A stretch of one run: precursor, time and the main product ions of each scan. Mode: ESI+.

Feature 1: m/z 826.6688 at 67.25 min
{184.0826, 163} {532.5325, 83} {742.8235, 79} {766.4390, 339} {767.7863, 1000} {797.8082, 160} {800.1790, 129} {805.3337, 108} {808.8071, 422} {809.9146, 135}

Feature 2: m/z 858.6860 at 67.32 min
{184.0122, 495} {184.8940, 67} {601.7400, 59} {602.6959, 76} {717.8187, 1000} {798.7544, 51} {799.8110, 132} {840.1165, 83} {840.9880, 82} {849.1343, 64}

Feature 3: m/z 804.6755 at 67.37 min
{184.0047, 1000} {185.0865, 266} {186.1427, 70} {549.6317, 67} {591.6166, 48} {601.5745, 44} {760.8685, 37} {761.6118, 85} {786.7363, 105} {787.6715, 54}

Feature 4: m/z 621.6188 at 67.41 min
{141.1349, 305} {169.1251, 407} {183.1123, 340} {197.2262, 415} {225.2473, 322} {281.2087, 636} {297.2996, 402} {309.3215, 1000} {347.3676, 630} {365.3542, 689}

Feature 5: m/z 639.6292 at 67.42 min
{283.2827, 988} {311.3778, 449} {312.3534, 413} {377.3613, 193} {387.3429, 361} {452.4644, 216} {579.7295, 165} {580.4412, 331} {621.5998, 1000} {622.5887, 573}

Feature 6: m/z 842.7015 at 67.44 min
{184.0532, 1000} {314.3169, 233} {503.0159, 180} {689.3569, 177} {718.7640, 429} {719.7231, 237} {782.9827, 450} {793.3805, 427} {801.4833, 175} {835.8199, 327}

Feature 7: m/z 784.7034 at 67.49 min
{264.2194, 821} {501.4718, 588} {502.3712, 948} {516.5023, 673} {556.4131, 952} {584.5187, 546} {590.5367, 851} {601.5632, 647} {626.0938, 619} {725.8199, 1000}

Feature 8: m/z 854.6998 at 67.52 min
{183.9887, 1000} {184.9740, 126} {587.5693, 19} {589.5178, 33} {593.5391, 22} {672.8303, 14} {796.7201, 44} {812.7684, 13} {837.9879, 31} {838.8044, 12}

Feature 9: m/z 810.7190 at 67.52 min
{116.0315, 43} {146.9818, 211} {184.0732, 1000} {207.9988, 115} {264.2697, 100} {346.1291, 47} {421.0606, 48} {522.7702, 44} {627.5303, 224} {693.1581, 52}

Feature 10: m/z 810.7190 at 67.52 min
{264.2048, 42} {555.4628, 55} {556.5455, 39} {570.6364, 38} {625.5318, 45} {627.7164, 77} {751.6062, 656} {766.6711, 48} {795.3503, 51} {810.7091, 1000}

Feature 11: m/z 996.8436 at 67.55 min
{313.2842, 290} {369.1314, 203} {425.2393, 227} {535.5716, 246} {537.5952, 1000} {555.5052, 533} {737.6360, 139} {909.3650, 168} {961.9141, 138} {978.9734, 521}

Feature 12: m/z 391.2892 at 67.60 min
{113.1174, 175} {148.9491, 884} {167.0267, 189} {237.2490, 40} {251.2469, 70} {261.1174, 275} {279.1187, 1000} {331.3472, 34} {373.4232, 320} {374.2236, 43}

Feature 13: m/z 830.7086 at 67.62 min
{184.0032, 1000} {184.9848, 129} {186.0618, 50} {561.4548, 14} {575.5192, 14} {645.7120, 21} {689.6896, 502} {771.7008, 17} {812.8931, 63} {813.8768, 36}

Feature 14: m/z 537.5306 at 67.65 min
{141.1338, 83} {225.1335, 104} {239.2846, 140} {281.3504, 349} {289.2897, 145} {297.3107, 120} {307.2914, 277} {425.3866, 1000} {426.3950, 116} {520.3472, 75}

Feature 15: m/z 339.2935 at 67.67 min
{95.1322, 113} {121.0654, 149} {135.1618, 118} {137.1390, 78} {149.1315, 70} {163.1802, 239} {247.2467, 383} {265.2319, 1000} {321.2780, 166} {322.1343, 58}

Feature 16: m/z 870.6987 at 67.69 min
{184.0302, 1000} {488.2755, 146} {543.5067, 305} {589.6489, 258} {617.7056, 241} {643.7471, 226} {746.8655, 218} {811.6448, 303} {852.9487, 607} {853.8932, 265}

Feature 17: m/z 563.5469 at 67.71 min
{149.1159, 243} {163.0809, 326} {169.1496, 267} {179.1554, 227} {225.2226, 260} {247.2875, 259} {265.2709, 325} {281.3537, 660} {307.3207, 1000} {521.3856, 238}

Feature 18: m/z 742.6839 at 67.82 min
{468.4809, 543} {469.4904, 499} {497.4561, 532} {525.6320, 451} {552.5115, 317} {553.6304, 467} {602.5765, 314} {683.5685, 387} {684.5336, 1000} {725.6331, 546}

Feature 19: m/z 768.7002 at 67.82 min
{468.4415, 673} {469.4213, 560} {495.4341, 437} {522.5092, 359} {523.5628, 452} {550.5005, 391} {551.5165, 464} {579.6211, 494} {709.4954, 1000} {751.6616, 502}

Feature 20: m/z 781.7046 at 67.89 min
{497.5760, 251} {598.7061, 142} {609.5012, 227} {657.7057, 456} {683.4139, 159} {722.4049, 433} {723.5953, 1000} {736.7677, 195} {764.4642, 433} {765.5610, 197}

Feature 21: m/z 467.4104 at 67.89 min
{109.1321, 174} {123.1200, 130} {125.1158, 55} {137.0852, 214} {155.0601, 845} {165.1689, 60} {183.2342, 237} {211.1496, 268} {221.2560, 100} {239.2089, 1000}

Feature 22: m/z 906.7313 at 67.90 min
{184.0267, 1000} {429.1740, 50} {592.5203, 72} {723.8060, 85} {765.8781, 59} {846.5737, 129} {847.7861, 463} {863.7913, 64} {888.7562, 58} {889.7189, 102}

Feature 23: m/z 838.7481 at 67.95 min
{97.1017, 61} {116.1015, 54} {120.9669, 63} {146.9817, 603} {184.0733, 1000} {207.9979, 69} {521.2543, 78} {655.6196, 432} {773.5406, 163} {779.6074, 68}

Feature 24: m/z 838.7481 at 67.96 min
{524.7507, 47} {619.2939, 28} {639.7948, 29} {655.7415, 82} {779.6802, 686} {780.6826, 61} {795.8862, 66} {810.8851, 32} {822.0439, 60} {838.7594, 1000}

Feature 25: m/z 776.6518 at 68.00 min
{183.9521, 1000} {493.5396, 177} {494.4903, 251} {522.5032, 104} {530.5458, 66} {548.6174, 101} {576.5769, 288} {603.5560, 130} {604.5619, 725} {758.7153, 228}

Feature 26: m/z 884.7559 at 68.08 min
{183.9597, 1000} {537.5565, 384} {603.5388, 706} {605.6622, 393} {631.6293, 344} {743.8958, 405} {824.6339, 342} {825.6873, 343} {866.8665, 455} {867.7944, 399}

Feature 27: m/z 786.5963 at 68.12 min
{184.0020, 357} {264.3206, 695} {285.2689, 323} {304.2067, 362} {501.1696, 306} {502.5491, 854} {504.5164, 477} {530.7089, 1000} {728.8228, 324} {740.8464, 606}

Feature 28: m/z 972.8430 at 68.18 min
{313.2742, 265} {537.6324, 1000} {555.6688, 445} {574.5887, 529} {744.5721, 279} {884.8558, 244} {912.9164, 441} {954.0901, 478} {954.9331, 882} {955.8870, 773}

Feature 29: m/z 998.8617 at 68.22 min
{313.2809, 328} {427.3447, 160} {537.6113, 1000} {555.6575, 369} {563.5554, 170} {581.5349, 87} {963.8135, 159} {980.0475, 115} {980.9414, 258} {982.0558, 131}

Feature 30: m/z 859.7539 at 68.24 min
{124.9998, 26} {184.0733, 1000} {185.0770, 160} {186.0776, 105} {187.0807, 22} {719.6843, 10}

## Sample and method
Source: Homo sapiens
Mass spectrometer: LTQ Orbitrap Velos
Extract: MPLEx chloroform/methanol, organic phase (lipids)
Strain: Calu-3
Method: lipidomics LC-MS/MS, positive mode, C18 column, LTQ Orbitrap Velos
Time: 12 h
Treatment: pandemic H1N1 influenza virus (Cal04)
Material: cultured lung cells, lipid extract
Project: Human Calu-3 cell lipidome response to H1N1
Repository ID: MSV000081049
